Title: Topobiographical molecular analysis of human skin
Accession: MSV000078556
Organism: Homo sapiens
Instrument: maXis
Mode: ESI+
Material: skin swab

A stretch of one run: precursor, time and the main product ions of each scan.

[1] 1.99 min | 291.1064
93.0317 2
105.0339 3
111.0452 3
120.0806 2
123.0436 50
124.0479 3
127.0390 2
129.1009 3
130.9777 2
135.1728 2
139.0392 100
140.0419 10
141.0446 2
143.0452 2
147.0434 9
148.0450 2
151.0385 5
161.0590 4
163.0377 2
165.0546 26
166.0571 4
169.0486 5
179.0671 2
181.0499 2
203.0683 2
205.0882 3
207.0641 13
208.0684 3
228.0497 2
231.0607 2
233.0513 2
242.1484 2
249.0734 7
250.0782 2
266.1728 2
273.0760 7

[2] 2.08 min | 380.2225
111.0926 8
120.0775 8
136.0758 13
147.0274 22
159.1103 9
171.1452 10
182.0819 22
185.1132 8
187.0664 10
193.0485 13
199.1473 11
200.1439 8
205.0760 12
221.1054 8
225.1404 7
233.0689 100
235.0832 8
249.1350 8
251.0760 40
268.1216 9
269.0350 8
281.1439 10
289.1279 8
293.1788 7
304.6811 11
311.1725 8
313.8315 8
329.2023 11
335.1737 16
342.1614 9
342.1872 9
352.1528 8
362.1933 8
370.7576 8
371.2363 8
378.1975 23

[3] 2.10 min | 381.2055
112.9911 10
115.0079 6
125.0613 7
127.0078 6
128.1014 5
129.0216 5
129.1071 5
147.0317 8
147.1111 5
171.0981 12
179.0538 6
187.0621 5
193.0556 6
199.1411 7
201.1377 7
206.0857 7
216.0934 10
219.1467 7
230.0840 5
232.8770 6
233.0697 100
234.0728 27
235.0765 5
237.1259 6
249.1006 7
251.0796 42
252.0827 9
294.1125 6
322.1711 6
332.1980 6
335.1732 24
343.1774 5
364.7105 7
374.2191 6
376.1834 6
379.1382 10

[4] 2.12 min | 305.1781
94.0425 3
114.0503 3
120.0834 3
122.0356 5
122.0643 3
123.0372 4
127.0863 3
130.1080 3
131.0892 3
137.0599 100
138.0615 10
141.0708 3
145.0708 3
149.0649 3
151.0724 3
155.1239 5
158.1362 3
160.1341 5
169.0638 4
170.0649 3
171.0724 3
187.0784 4
201.1151 3
208.1116 3
226.1470 3
234.9533 4
249.0364 3
253.0862 3
254.0935 3
257.1704 3
270.0961 3
273.1116 5
273.1437 3
276.0101 3
280.0716 3
290.0280 4

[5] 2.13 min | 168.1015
94.0355 5
96.9941 4
97.0303 4
103.0374 9
104.0551 6
111.0131 5
112.0462 6
113.0481 7
115.0046 5
117.0898 12
118.0924 5
119.0950 4
121.0515 5
121.0800 5
123.1160 6
129.0226 9
131.1078 13
132.0621 7
133.0658 6
139.0680 5
139.9792 6
145.0564 6
148.0750 6
149.0152 5
149.1163 100
150.1210 9
150.8949 6
158.0787 6
159.0176 5
165.0027 4

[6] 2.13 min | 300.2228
94.0413 6
95.9716 5
106.0605 6
120.0781 6
122.0350 18
123.0439 6
133.0840 9
134.0885 6
137.0589 100
149.1293 6
151.0672 8
152.0643 10
157.1314 10
159.0803 6
165.0921 7
169.0681 7
171.1062 7
173.1200 6
173.1384 7
179.1177 6
187.0702 7
193.0872 5
211.9788 6
235.1270 6
257.2396 6
258.0896 6
258.1247 6
258.2429 11
267.1209 6
268.1260 5
273.1114 18
275.0662 6
280.1514 6
283.1748 28
284.1777 13
288.2091 6

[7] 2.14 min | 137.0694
94.0412 39
95.0428 26
103.0414 22
112.0472 46
114.0440 32
115.0059 24
116.9715 25
119.0473 22
121.0529 26
122.0350 100
125.0480 22
129.0178 23
135.0388 20
135.0830 23

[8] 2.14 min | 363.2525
105.0325 73
110.0750 36
112.0399 33
120.0819 41
129.0994 36
149.1172 36
151.1197 35
163.0743 100
164.0810 61
167.0695 55
171.0776 38
175.1088 33
183.1019 35
185.1295 39
203.0380 35
206.0315 38
217.0928 45
235.9357 35
243.1520 39
250.0932 35
285.1724 44
290.1432 35
290.1805 55
303.0764 36
314.8469 35
315.1945 45
316.1749 38
319.1304 36
321.1333 50
325.1508 47
325.2261 35
348.3165 38
352.2164 35

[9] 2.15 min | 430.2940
116.0715 9
133.0603 14
137.0609 13
143.0399 9
157.1294 15
161.0323 10
164.0794 8
185.1280 43
199.0311 8
204.0129 8
208.0772 10
224.1392 8
227.1528 8
227.1771 8
246.0097 8
246.0690 10
246.0970 9
246.1432 100
247.1474 15
254.0994 9
255.1465 8
259.0007 9
281.0840 9
285.0952 11
298.2129 35
299.2166 11
300.1481 8
306.1545 8
329.1500 8
331.1298 9
332.1799 9
340.6626 8
359.1198 8
372.1450 9
372.1987 10
413.1638 8

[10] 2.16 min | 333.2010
102.0568 7
105.0344 8
120.0810 17
129.1003 15
137.0615 51
144.9965 7
149.0592 100
150.0648 13
158.0737 7
161.0121 7
167.0709 49
173.1294 13
174.0972 8
184.0610 7
197.0891 6
201.1242 11
205.7918 7
233.0796 7
240.1356 10
243.1280 11
244.1482 6
255.7757 8
258.1009 7
277.1205 7
295.1610 7
297.1586 6
314.9775 7
315.1234 18
316.1245 15
324.1717 7
324.6702 6
330.8621 6
331.1464 11
331.2000 8

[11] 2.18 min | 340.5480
105.0335 24
110.0723 15
115.0899 9
120.0819 59
128.0834 9
163.0759 100
164.0769 15
168.0810 10
181.0452 15
185.0740 21
228.1969 9
232.1335 9
239.1524 15
253.1621 9
276.1621 10
286.1739 10
292.6957 9
305.6885 9
306.6959 19
313.8324 10
318.0693 11
319.8448 11
322.1961 10
323.8435 19
325.1939 10
328.8538 11
329.1793 9
333.8599 9
334.8449 9
335.1873 15
338.1060 30
338.8228 9

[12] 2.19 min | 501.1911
110.0712 47
111.0466 53
112.0862 75
129.1036 53
171.0620 47
185.0796 100
197.1226 53
213.0252 51
214.1076 47
241.1431 45
245.1964 69
248.1099 45
252.1066 49
253.1084 61
262.0722 45
283.0744 45
313.1452 61
325.1437 47
327.2013 49
333.1192 57
339.2072 51
396.9242 49
405.8232 57
411.1399 49
421.2319 57
430.1545 51
432.1198 47
444.2480 53
445.9092 51
461.7677 71
466.2306 55
471.2328 49
482.2817 49
495.5545 47
499.1907 78
499.5737 45

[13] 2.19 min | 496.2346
110.0358 8
119.0494 8
125.0581 17
129.0981 13
133.8422 8
139.0389 11
149.1172 9
153.0539 34
163.0369 8
170.0542 14
171.0666 8
185.0800 100
209.0790 8
219.0689 12
228.0941 9
263.0859 11
281.1021 17
292.1007 10
311.1153 11
327.1977 10
331.0828 8
347.1394 11
359.0859 10
379.1317 8
380.8216 8
393.8009 8
423.1889 8
431.2811 9
431.4545 9
450.9703 8
461.2124 12
485.7506 8
487.7047 9
490.0151 10
493.1960 9
494.2864 8

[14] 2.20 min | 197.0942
87.8959 4
91.0563 4
95.0835 3
99.0423 4
105.0340 8
106.1076 3
108.0194 10
109.0214 3
109.1031 4
110.0723 4
112.0474 4
118.0730 3
119.0854 4
125.0600 35
126.0640 3
137.1356 3
147.0412 4
149.0622 5
150.9926 4
151.0389 100
151.0746 5
152.0429 17
156.1074 4
156.9756 4
168.0715 4
168.0896 4
175.1140 3
176.9780 3
177.9672 4
179.0032 3
179.0712 38
180.0723 14
181.0845 3
181.1217 3
182.0488 3
193.0347 3

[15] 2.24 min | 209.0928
91.0555 36
94.0683 40
105.0325 91
106.0339 38
111.0445 36
120.9487 36
122.0621 43
129.1012 100
130.0668 47
135.0780 48
143.9999 34
145.1048 47
147.1122 34
149.0588 95
149.0978 36
150.0997 36
156.0503 40
160.9932 33
163.0750 33
163.1090 38
167.0731 40
168.0561 36
169.0681 33
169.1198 33
171.0309 40
173.0965 38
175.0772 47
178.0468 40
178.0760 45
180.0716 40
181.0923 38
186.1088 50
189.0905 36
189.1209 38
192.0955 34
195.0761 34

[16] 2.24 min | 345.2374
105.0345 47
110.0341 8
111.0470 11
113.1053 9
121.0287 10
124.0772 10
125.0590 17
126.0646 6
139.0402 16
141.1036 9
153.0561 19
154.0622 13
155.0343 11
156.0776 5
163.0751 62
164.0765 10
185.0802 100
186.0830 18
186.1226 20
187.1053 9
197.0925 8
198.0900 6
200.1368 6
212.0910 8
214.1188 64
215.1235 23
227.1199 6
229.1176 18
230.1595 6
246.1441 53
247.1438 13
261.0592 7
282.1802 20
300.1964 9
312.1292 6
328.1880 23

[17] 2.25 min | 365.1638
91.0536 7
106.0425 12
108.9280 8
122.0402 8
123.0427 10
134.0481 7
135.0426 7
151.0361 7
151.0904 8
154.0745 7
166.0874 13
167.0701 100
185.0775 11
185.1281 7
191.0825 7
193.0845 7
196.0465 7
201.1462 8
209.0765 10
226.1321 11
229.0748 8
238.0570 7
243.1062 7
268.0667 10
273.1135 8
276.1225 8
276.1621 8
286.8336 10
292.1585 8
301.1062 13
302.0976 8
310.0565 9
333.1381 13
345.1335 21
346.1316 17
362.1973 8

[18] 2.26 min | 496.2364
110.9753 5
115.0400 11
124.0516 10
125.0596 19
127.0392 7
139.0419 5
152.0426 7
153.0552 41
154.0632 25
155.0361 7
162.0659 5
170.0558 10
178.0646 7
182.0572 9
185.0821 100
186.0849 16
187.0267 7
194.0578 5
197.0803 15
198.0861 10
209.0811 36
210.0877 8
221.0806 10
227.0917 26
247.1399 6
259.0900 7
263.0912 7
281.1018 41
283.1111 6
299.1163 22
311.1201 6
317.1223 15
318.1331 6
325.2297 5
347.1332 13
488.2385 6

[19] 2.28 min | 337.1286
95.0525 32
105.0330 32
127.0907 37
136.0735 34
140.1063 31
149.1147 32
150.0607 32
166.0041 31
170.0519 34
183.1450 31
195.1528 32
198.0449 35
198.1344 37
201.1217 40
204.1123 37
208.0685 34
212.1438 34
226.9670 31
229.0687 100
233.1692 51
234.1744 35
238.0692 34
240.1353 41
252.1002 31
261.1636 46
262.1590 34
263.0935 34
263.1451 31
264.1362 38
267.1956 32
313.1592 40
331.2274 31
334.2414 32
334.7396 47
335.1111 31
335.2309 38

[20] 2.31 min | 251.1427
91.0460 37
99.9884 37
105.0317 100
105.0696 52
106.0645 37
120.0778 74
121.0427 37
128.0766 50
129.1048 78
130.1030 35
131.0664 41
140.0192 39
141.0965 41
155.0608 52
160.9868 35
161.1029 43
173.0899 52
176.0316 48
184.0664 37
193.1562 37
195.0455 37
198.0813 39
199.0844 41
205.0394 39
207.0144 44
207.1031 56
212.0511 48
215.0176 43
217.0979 39
218.0987 39
229.0747 41
233.0735 76
233.1203 56
235.0952 37
241.1258 48
249.1036 37

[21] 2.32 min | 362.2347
95.0447 5
96.0904 6
105.0335 32
106.0356 5
149.0613 6
163.0746 100
164.0772 16
165.0819 6
169.1326 6
213.1586 13
215.1284 5
221.0628 7
224.7527 6
225.0807 5
229.1181 6
246.7555 6
263.1367 6
276.1323 6
307.1747 6
336.6959 5
338.8739 5
342.1707 8
343.1530 10
344.1740 5
355.8640 7
357.1968 7
359.7204 8

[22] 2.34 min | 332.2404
98.0612 6
98.1144 5
105.0347 33
114.1246 5
116.0700 7
121.0471 6
133.0658 6
137.0773 7
149.0592 100
150.0619 10
151.0463 5
156.1123 5
158.1161 9
158.9974 7
165.0588 8
173.1218 5
174.1422 6
177.0559 5
178.1317 5
194.1024 5
195.8878 6
201.1196 12
202.1258 5
213.0802 6
219.1306 6
233.1484 14
240.1383 6
248.1662 5
261.0558 5
267.1045 6
272.1753 6
296.1619 8
297.1654 6
305.1567 7
314.6845 5
323.0816 7

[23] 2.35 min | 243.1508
91.0517 5
95.0486 7
100.1157 6
109.0642 8
109.1023 5
110.0715 5
115.0847 5
116.9651 5
121.1018 5
129.0646 6
132.1022 99
133.1061 13
135.0841 7
141.0666 4
144.1029 14
149.0572 5
149.0992 5
151.1107 8
152.1136 5
153.0906 12
155.0679 5
167.1346 5
169.1230 6
172.1116 5
173.1317 7
175.0061 5
181.0548 5
190.1120 5
197.1300 100
198.1304 21
207.1060 5
209.1167 10
211.1340 15
225.1268 5
225.1686 5
241.1411 37

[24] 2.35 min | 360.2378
105.0343 27
114.0524 8
127.0840 17
132.1105 7
143.1136 7
155.0839 19
159.0928 7
163.0758 100
164.0786 12
166.0772 8
179.0937 7
183.1073 8
185.1661 12
201.1216 40
202.1314 10
205.1049 10
212.1119 7
213.1627 20
219.1454 8
229.1189 86
230.1191 14
231.1634 18
235.0935 10
243.1337 31
243.1705 8
244.0737 8
244.1109 9
252.0859 8
261.1438 17
302.1458 11
313.0959 11
315.8285 8
342.1370 9
342.2203 8
356.2129 8
358.2409 8

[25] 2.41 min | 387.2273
93.0739 8
95.0840 21
113.0586 8
119.0841 13
123.0438 8
123.0816 11
123.1122 11
130.1127 8
131.0882 11
134.0759 7
135.1165 13
143.1177 11
147.1197 8
149.1007 16
161.1340 11
163.0368 8
165.1251 12
179.0670 8
181.0462 8
183.1422 8
187.1109 8
189.1241 21
200.1940 7
207.1389 100
208.1432 14
209.1472 8
240.1075 8
280.1546 8
280.1913 8
304.0324 8
311.0550 7
325.1758 8
333.6844 12
334.6850 8
339.1961 8
364.6837 8

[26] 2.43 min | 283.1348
95.0854 29
120.0825 20
121.0821 19
128.0428 22
128.9263 22
129.1002 23
139.0515 20
141.0516 22
146.0638 20
150.1362 25
163.0037 25
166.0873 22
167.0676 39
189.1262 24
193.0838 21
193.1175 24
195.1037 20
195.9851 24
201.1206 25
205.0166 22
209.0792 37
211.0417 23
214.1263 24
217.0897 26
221.1159 23
223.0894 24
227.0628 20
237.2169 23
243.2296 22
248.1567 23
252.0843 22
257.1766 25
259.0230 22
265.1378 43
268.1160 20
281.1333 100

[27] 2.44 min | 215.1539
76.9761 12
95.0466 14
95.0872 15
96.0885 13
100.0739 11
101.0608 11
105.0330 12
107.0847 14
110.1036 13
126.1271 15
127.1288 12
136.0318 16
136.0828 16
138.0428 16
141.0965 12
151.0781 12
153.0962 13
154.1215 33
155.0707 19
155.1064 100
156.0751 11
156.1090 25
158.9373 12
162.0431 12
165.0921 14
167.0754 14
168.1102 15
170.0908 14
172.1638 14
181.0826 11
186.1195 12
190.0627 16
197.0249 13
197.1207 12
201.0136 15
213.1296 12

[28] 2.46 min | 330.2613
103.0555 5
105.0321 19
107.0435 5
108.0539 6
109.0276 6
110.0706 4
114.9929 5
116.9908 5
117.0704 5
120.0930 5
132.0993 5
136.0735 9
139.1359 7
149.0590 61
171.1491 100
172.1532 15
173.1352 8
175.0429 5
182.0862 6
185.1676 8
186.0626 5
186.1656 11
193.0927 5
199.0675 5
199.1442 58
200.1460 9
201.1461 5
205.0109 5
213.1588 13
214.1708 5
218.0576 5
227.0808 5
231.1709 24
238.1090 5
290.0821 5
293.0903 6

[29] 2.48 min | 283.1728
98.9708 26
111.0801 28
114.0906 28
115.0569 38
116.0593 24
117.0618 22
120.0853 26
125.1324 27
133.0360 22
142.0949 22
145.0976 25
152.9830 22
172.0622 31
173.0729 26
180.1409 25
187.0838 30
189.1263 24
194.1108 25
195.1760 28
196.1049 25
197.0555 27
207.1031 26
217.1257 38
227.0741 35
234.9959 24
242.0872 39
243.2356 22
247.1338 43
247.2380 27
250.0664 22
251.0878 76
251.1221 31
260.1973 25
263.1321 23
265.1460 70
281.1348 100

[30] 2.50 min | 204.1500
97.0636 8
99.0482 6
101.0230 6
102.0106 8
103.0515 6
105.0330 10
107.0477 8
120.0808 66
121.0143 7
121.0841 11
124.9946 6
128.0227 7
129.0529 7
129.1045 13
131.0497 10
132.1060 7
132.1225 6
141.0139 6
141.0894 6
147.1100 6
154.0844 6
158.9990 7
163.0553 8
163.9416 6
169.0758 6
169.1197 6
184.0551 36
184.1446 7
186.0587 6
188.1378 6
188.9323 7
192.0305 7
193.0621 100
195.0322 6
199.0002 6

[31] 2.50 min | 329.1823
103.0421 8
105.0338 11
107.0488 100
115.0532 15
117.0698 11
119.0549 6
121.0646 8
131.0494 11
132.0563 7
132.0997 5
144.0570 11
145.0607 13
149.0592 27
149.0951 23
154.0745 7
173.0586 33
173.1001 6
185.0590 6
185.0976 5
187.0791 6
191.1099 6
197.0954 18
198.0981 5
203.0717 13
207.1009 5
215.0728 11
215.1069 22
217.1142 6
233.0803 26
233.1189 17
234.0874 6
239.1081 7
245.1213 7
255.1115 8
269.1041 16
275.1273 14

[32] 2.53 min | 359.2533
105.0327 33
106.0359 11
112.0861 7
113.1115 8
120.0844 7
136.0751 13
142.1020 6
163.0758 100
164.0776 14
166.0873 7
169.1341 8
188.0680 10
189.0880 12
197.1250 17
199.0690 7
200.1355 12
201.1245 14
202.1252 6
211.1068 7
213.1246 9
217.0487 6
223.0954 7
228.1342 13
229.1193 11
242.1483 6
246.1435 10
247.1376 7
250.0742 7
269.1426 7
275.1385 7
287.0759 7
296.1933 7
314.2170 12
315.0726 7
322.3993 7
342.2036 16

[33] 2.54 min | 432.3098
112.0872 3
115.0503 3
131.0768 4
133.0857 32
134.0859 5
136.1106 3
139.1218 3
171.0853 3
177.1116 17
178.1095 5
196.1744 3
204.1406 3
221.1383 15
239.0764 3
262.1621 3
265.1614 6
279.0872 3
283.1760 6
293.1311 3
303.0851 3
304.1848 3
307.1885 3
309.1892 6
310.1948 4
327.2020 8
328.2027 4
339.1593 4
364.1902 3
371.2264 9
372.2300 6
385.2146 3
395.1512 3
415.2531 100
416.2562 25
417.2617 3
423.2049 3

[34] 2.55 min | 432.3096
115.0894 3
120.0790 5
133.0857 25
134.0877 5
160.9893 4
165.0256 3
175.1113 4
177.1123 26
179.1229 3
182.9889 3
184.0717 5
221.1363 14
249.0659 3
249.1099 4
249.1695 3
260.0801 3
265.1650 8
267.0265 3
267.1825 3
271.1067 3
283.1729 5
298.1636 3
301.8141 3
310.1929 3
324.0258 3
328.2018 4
353.2206 4
371.2246 5
397.2316 4
415.1974 3
415.2543 100
416.2572 23
417.2599 10
425.1953 3
429.2115 5
430.2252 5

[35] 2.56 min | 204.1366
112.1156 6
117.9347 6
123.0791 6
132.1040 12
142.9614 6
149.0953 6
152.0597 5
158.1179 100
159.0300 7
159.1212 12
160.1176 7
167.0436 8
167.1062 5
175.0692 6
182.0541 6

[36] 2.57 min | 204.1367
106.0379 7
120.0800 7
123.0769 5
125.0947 6
132.1008 19
151.0781 5
154.0424 6
155.0014 6
155.1029 6
156.1372 7
158.1185 100
159.1185 6
166.0695 6
166.9855 7
169.1197 7
189.1127 7

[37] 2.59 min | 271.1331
95.0505 29
107.0498 32
125.0635 37
129.0988 47
137.0843 30
149.0762 35
152.0597 63
154.9766 33
155.0673 38
159.0351 32
165.0740 33
167.1100 29
168.0553 33
169.8186 29
170.0726 29
178.0441 30
182.0729 32
186.0572 34
195.0511 34
202.1004 46
207.0583 33
211.0079 61
211.0703 47
218.1076 29
229.0116 44
229.2205 33
231.0581 61
233.0749 41
239.0719 29
239.1349 29
247.0261 100
249.0648 43
265.0321 29
269.1107 35
269.1394 48
269.1635 29

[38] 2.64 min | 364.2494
104.0522 8
120.0813 7
125.0947 7
132.0837 7
132.0997 7
157.1301 7
166.0862 14
167.1397 9
171.1505 33
171.1894 7
187.0675 7
189.0935 7
190.2162 9
190.9931 8
192.0525 9
193.1562 7
197.0500 7
199.1460 25
203.1206 100
204.1220 21
209.0563 10
231.1156 26
231.1666 19
232.1243 11
232.1698 7
233.1113 13
241.1315 7
244.0923 7
263.1676 7
265.1575 12
300.8615 7
307.7499 8
314.7163 7
344.1689 8
362.1707 11
362.2081 11

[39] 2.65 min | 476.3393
131.0697 3
133.0865 26
134.0920 3
137.0587 3
155.0806 2
169.1352 2
177.1115 15
207.1116 2
221.1387 19
222.1432 4
223.1444 2
227.1767 2
261.1083 2
265.1631 3
266.1670 4
267.1559 2
275.1650 2
282.1851 2
283.1737 2
309.1908 2
310.1930 3
311.0866 2
327.1993 5
353.2159 6
354.2305 2
371.2252 5
391.1143 2
415.2537 9
416.2600 3
441.2682 3
442.8618 2
459.2780 100
460.2808 18
460.3586 2
461.2843 5
474.2914 3

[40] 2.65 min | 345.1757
105.0328 62
113.0989 6
123.0769 6
150.9633 6
151.1099 6
158.1262 6
163.0757 100
164.0766 14
165.0787 6
166.0823 6
175.1008 7
178.0745 8
179.0591 8
185.1645 72
186.1691 21
195.0805 7
209.0620 6
211.0720 26
213.0947 8
213.1579 38
214.1633 9
215.1354 16
225.0859 10
226.0818 9
227.1557 8
230.1565 9
245.1830 15
246.1854 11
253.0513 7
265.0903 7
280.1247 7
293.1891 7
309.1164 10
328.1298 7
328.2208 9
343.2488 8
